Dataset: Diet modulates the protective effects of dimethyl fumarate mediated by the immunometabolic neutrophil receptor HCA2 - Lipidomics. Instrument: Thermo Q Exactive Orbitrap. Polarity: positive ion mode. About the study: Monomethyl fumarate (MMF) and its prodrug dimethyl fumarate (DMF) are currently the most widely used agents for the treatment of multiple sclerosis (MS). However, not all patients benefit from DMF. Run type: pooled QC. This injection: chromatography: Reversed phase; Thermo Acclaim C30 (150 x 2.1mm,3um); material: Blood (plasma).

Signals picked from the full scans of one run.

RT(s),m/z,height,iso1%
895,813.621,1.7e6,-
895,876.682,1.4e6,53
895,1107.616,1.2e6,60
895,732.588,9.5e5,43
895,985.656,4.5e5,70
895,1121.632,4.5e5,77
895,744.625,4.0e5,64
895,591.570,4.0e5,46
895,1097.586,3.3e5,71
895,897.634,2.7e5,-
895,1189.618,2.7e5,67
895,1243.589,2.5e5,-
895,754.571,2.3e5,-
895,1101.599,1.5e5,-
895,718.609,1.3e5,-
895,1040.129,1.3e5,-
898,772.273,4.8e6,71
898,659.522,8.1e5,48
898,1175.603,6.0e5,58
898,808.622,5.2e5,-
898,1029.597,4.0e5,-
898,654.566,3.7e5,52
898,639.437,2.7e5,-
898,585.429,2.3e5,-
898,1124.604,1.9e5,90
898,1166.576,1.9e5,70
898,782.648,1.7e5,-
901,669.542,4.7e5,-
901,994.725,4.4e5,66
901,890.663,1.8e5,-
902,838.629,2.2e6,56
902,393.297,1.1e5,-
904,812.614,2.4e6,-
904,643.527,1.0e6,43
904,906.617,5.8e5,58
904,616.563,3.7e5,60
904,1622.327,2.6e5,97
904,864.644,1.9e5,-
904,974.606,1.5e5,60
904,576.571,1.3e5,-
904,897.590,1.2e5,-
904,1282.844,1.2e5,-
906,756.590,7.5e5,58
906,880.602,5.5e5,60
906,867.609,3.6e5,47
906,659.606,3.2e5,51
906,935.593,2.6e5,50
906,819.694,2.5e5,64
906,891.659,2.4e5,-
906,638.572,2.3e5,-
906,1596.307,2.0e5,-
906,778.573,2.0e5,-
906,1027.629,2.0e5,64
906,637.624,1.9e5,53
906,823.159,1.8e5,-
906,959.641,1.7e5,53
906,604.538,1.4e5,-
906,828.677,1.3e5,-
906,787.767,1.3e5,-
906,771.641,1.3e5,-
906,1302.554,1.1e5,-
908,782.606,3.8e6,48
908,877.638,2.9e6,53
908,945.626,9.9e5,50
908,641.587,9.4e5,40
908,804.587,9.0e5,46
908,1013.613,7.0e5,55
908,826.569,6.1e5,53
908,1081.600,5.0e5,55
908,854.669,3.1e5,44
908,894.558,3.1e5,45
908,750.575,2.3e5,44
908,962.544,2.0e5,53
908,825.621,2.0e5,49
908,1095.619,1.9e5,-
908,844.669,1.9e5,-
908,670.634,1.7e5,-
908,1071.572,1.5e5,-
908,933.715,1.4e5,47
908,800.554,1.3e5,65
908,1042.593,1.2e5,-
908,1139.561,1.2e5,56
908,836.616,1.1e5,67
910,1149.590,3.0e5,50
910,1003.584,1.8e5,47
910,1217.582,1.4e5,65
910,601.516,1.3e5,-
910,1231.594,1.3e5,-
910,1030.533,1.2e5,-
912,800.653,3.6e6,51
912,668.595,1.2e6,43
912,628.603,4.4e5,48
912,1619.327,3.9e5,112
912,1645.343,1.8e5,98
914,792.671,4.7e6,51
914,810.683,3.4e6,60
914,630.619,2.3e6,46
914,839.701,4.0e5,56
914,900.651,3.8e5,60
914,612.608,3.4e5,48
914,646.613,2.5e5,51
914,1036.626,2.4e5,53
914,890.622,2.3e5,37
914,1642.338,2.1e5,126
914,670.546,2.0e5,-
914,1104.617,1.4e5,-
914,648.629,1.2e5,-
914,968.637,1.2e5,-
916,892.681,6.8e5,60
916,1217.823,1.4e5,53
916,914.661,1.2e5,54
917,685.538,6.6e5,42
917,680.584,3.2e5,52
917,1195.842,1.4e5,57
917,551.444,1.1e5,50
920,996.744,3.4e5,63
925,529.463,8.8e5,39
925,671.524,7.4e5,48
925,666.568,4.5e5,43
925,806.612,3.1e5,63
925,569.455,3.1e5,43
925,802.573,2.8e5,44
925,545.457,1.6e5,-
925,473.400,1.6e5,30
927,766.657,2.9e6,51
927,784.668,2.4e6,51
927,758.608,1.5e6,47
927,604.604,1.2e6,44
927,617.588,4.3e5,45
927,780.590,3.9e5,47
927,642.581,2.4e5,45
927,586.593,2.0e5,41
927,874.635,2.0e5,61
927,1010.612,1.3e5,57
927,870.559,1.3e5,47
928,970.728,6.1e5,65
928,654.641,1.9e5,46
930,888.647,1.4e5,63
932,906.261,1.1e6,87
932,866.664,1.1e6,54
932,695.559,1.2e5,58
934,835.667,3.4e6,53
934,868.680,7.7e5,52
934,850.669,6.1e5,52
934,904.659,4.7e5,62
934,1039.631,2.7e5,61
934,1107.619,2.2e5,54
934,972.647,1.9e5,67
934,1175.607,1.3e5,-
935,815.697,4.6e6,38
935,647.520,3.0e5,45
935,642.566,1.3e5,43
935,864.686,1.2e5,50
938,647.460,5.5e6,46
938,750.409,2.1e5,50
940,935.733,2.3e5,60
940,685.436,1.9e5,46
940,900.687,1.1e5,58
941,1498.939,1.8e5,99
941,1520.923,1.2e5,80
945,688.624,8.4e5,50
945,666.642,5.1e5,45
945,808.624,3.0e5,40
945,593.600,2.8e5,40
945,824.667,1.5e5,-
945,917.674,1.3e5,62
946,972.745,2.7e5,65
946,615.582,1.8e5,42
946,864.648,1.8e5,53
946,946.730,1.3e5,63
947,842.666,1.4e6,51
947,827.704,1.3e6,55
947,832.666,5.0e5,53
947,849.686,3.0e5,-
947,784.625,2.3e5,54
947,811.668,1.5e5,44
947,992.765,1.1e5,57
949,789.686,6.3e5,48
949,656.598,2.8e5,46
955,662.607,1.1e6,44
955,640.625,6.5e5,43
955,622.615,1.1e5,48
958,820.664,2.8e5,50
958,846.707,2.2e5,45
960,868.684,7.1e5,58
960,833.711,4.9e5,54
960,684.651,2.6e5,49
960,902.701,2.2e5,59
960,746.607,2.1e5,39
960,804.649,1.9e5,64
960,808.662,1.3e5,-
961,891.655,1.9e6,47
961,959.643,7.3e5,51
961,1095.618,4.0e5,50
961,630.580,2.1e5,35
961,908.645,1.9e5,54
961,855.694,1.7e5,-
961,874.669,1.5e5,57
961,733.595,1.3e5,35
961,1017.601,1.2e5,59
961,1177.621,1.1e5,59
963,1027.630,5.0e5,55
963,1163.605,2.2e5,69
963,881.626,2.1e5,54
963,905.670,1.6e5,53
963,801.764,1.6e5,-
963,948.743,1.6e5,50
963,1041.646,1.4e5,59
963,1085.587,1.1e5,60
964,830.663,1.7e5,63
964,1231.593,1.6e5,51
964,949.613,1.4e5,69
964,1109.633,1.4e5,60
964,973.658,1.3e5,59
966,801.624,1.2e5,-
967,846.293,4.3e6,82
968,829.267,1.4e5,76
971,669.618,1.1e5,47
972,810.637,5.5e5,64
972,915.706,2.5e5,58
972,854.601,1.3e5,57
974,832.620,1.8e5,49
975,820.663,5.6e6,53
975,737.569,2.5e5,-
975,888.649,1.4e5,-
977,780.670,1.6e6,52
977,798.681,1.3e6,52
977,852.686,9.3e5,65
977,618.617,6.7e5,49
977,671.557,4.9e5,41
977,668.652,4.7e5,38
977,619.525,4.3e5,41
977,666.602,1.4e5,-
978,828.678,6.9e5,56
978,830.705,4.6e5,55
978,758.604,4.0e5,51
978,1258.072,3.9e5,93
978,834.636,3.8e5,45
978,1459.206,3.6e5,118
978,784.620,2.8e5,52
978,631.564,2.7e5,-
978,1310.103,2.2e5,123
978,712.643,2.1e5,-
978,640.585,1.9e5,-
978,732.614,1.9e5,-
978,1323.980,1.7e5,108
978,814.630,1.6e5,-
978,879.513,1.6e5,-
978,950.474,1.6e5,-
978,338.341,1.3e5,-
978,607.389,1.3e5,-
980,1295.128,3.6e6,92
980,1316.056,1.9e6,79
980,729.523,1.5e6,44
980,684.610,1.2e6,43
980,878.698,1.1e6,-
980,697.606,1.0e6,-
980,698.601,8.3e5,60
980,1284.088,7.0e5,77
980,645.542,6.0e5,38
980,933.486,5.4e5,51
980,865.498,5.4e5,58
980,797.509,4.2e5,72
980,876.682,4.0e5,46
980,605.547,3.7e5,47
980,947.500,2.8e5,-
980,1001.472,2.8e5,57
980,1301.216,2.4e5,-
980,1051.812,2.3e5,48
980,670.596,2.2e5,-
980,880.676,2.1e5,-
980,1069.460,1.8e5,-
980,325.016,1.8e5,-
980,855.470,1.7e5,57
980,325.267,1.5e5,-
980,721.494,1.5e5,-
980,743.538,1.2e5,-
980,774.837,1.1e5,-
982,719.495,3.5e5,-
982,698.628,1.7e5,-
982,786.634,1.7e5,-
982,923.456,1.6e5,-
982,849.683,1.4e5,-
982,1059.431,1.1e5,-
983,467.408,3.2e6,33
983,411.345,1.0e6,38
983,827.700,5.5e5,-
983,776.651,4.9e5,51
983,746.512,3.5e5,56
983,661.583,2.7e5,-
983,881.677,2.1e5,-
983,1137.445,1.5e5,-
986,879.701,5.8e5,28
986,1216.062,3.1e5,66
986,603.531,2.7e5,-
986,1221.039,1.6e5,-
986,1242.077,1.4e5,70
987,1326.100,8.7e5,82
987,808.620,3.9e5,50
987,577.516,3.6e5,34
987,980.277,3.2e5,75
987,576.534,2.7e5,41
987,913.689,1.2e5,81
989,465.393,2.6e5,34
989,824.648,2.1e5,51
989,493.424,1.9e5,32
989,974.751,1.1e5,-
990,802.666,1.6e6,55
990,1309.159,1.5e6,89
990,836.652,2.1e5,-
992,630.618,4.5e6,45
992,648.629,2.2e6,45
992,612.608,4.6e5,47
992,1318.233,3.9e5,90
992,841.717,3.5e5,59
992,686.584,2.6e5,53
992,1022.757,1.6e5,55
993,687.553,3.5e6,45
993,682.597,2.3e6,41
993,760.621,7.9e5,54
993,495.441,5.2e5,33
993,1335.175,3.7e5,87
993,703.527,3.4e5,48
993,782.604,2.6e5,47
993,804.586,1.9e5,42
993,810.681,1.2e5,49
995,521.457,3.9e5,41
995,850.668,3.8e5,58
995,619.602,2.6e5,52
996,749.548,1.1e6,51
996,744.593,3.9e5,51
996,727.566,3.7e5,61
996,856.676,3.4e5,56
998,803.701,2.3e5,62
999,852.684,1.2e6,54
1001,713.569,3.2e6,50
1001,708.614,2.1e6,48
1001,676.621,8.5e5,48
1001,654.640,7.0e5,49
1001,519.441,4.2e5,33
1001,729.543,3.9e5,51
1001,491.409,2.4e5,37
1001,911.729,1.9e5,41
1002,644.595,4.5e6,49
1002,604.602,1.8e6,45
1002,622.613,9.1e5,42
1002,810.638,4.3e5,58
1002,870.694,3.5e5,54
1002,937.745,2.5e5,63
1002,660.568,1.1e5,-
1005,586.591,2.0e5,44
1007,905.669,3.6e6,58
1007,917.720,1.8e6,53
1007,973.657,1.4e6,58
1007,1041.644,1.1e6,60
1007,1109.632,8.1e5,55
1007,877.727,7.2e5,47
1007,818.663,4.0e5,50
1007,912.768,3.9e5,73
1007,987.674,2.7e5,64
1007,1245.606,2.5e5,71
1007,874.666,1.9e5,-
1007,933.694,1.9e5,64
1007,1191.636,1.9e5,77
1007,1024.771,1.6e5,103
1007,778.608,1.4e5,68
1007,853.652,1.4e5,-
1007,1126.619,1.3e5,69
1007,838.183,1.2e5,-
1009,895.640,4.9e5,49
1009,1177.619,4.9e5,52
1009,629.548,3.9e5,51
1009,922.659,3.7e5,59
1009,919.686,3.0e5,43
1009,1055.661,2.8e5,61
1009,1031.614,2.6e5,47
1009,1123.648,2.6e5,69
1009,963.628,2.4e5,64
1009,1099.604,2.2e5,55
1009,990.647,1.8e5,52
1009,1058.633,1.4e5,56
1009,1259.624,1.4e5,56
1009,1167.590,1.3e5,70
1011,998.756,2.2e5,72
1011,1313.596,1.4e5,75
1012,1194.608,1.2e5,-
1014,828.683,8.6e5,53
1014,844.678,6.5e5,52
1015,794.687,2.9e6,49
1015,812.698,2.5e6,55
1015,632.634,1.4e6,45
1015,902.666,2.7e5,58
1015,786.638,2.6e5,53
1015,614.623,1.9e5,49
1015,851.661,1.3e5,-
1016,1038.641,1.6e5,54
1018,865.689,1.5e5,61
1019,920.312,2.4e6,91
1019,670.611,5.3e5,50
1019,630.619,2.2e5,52
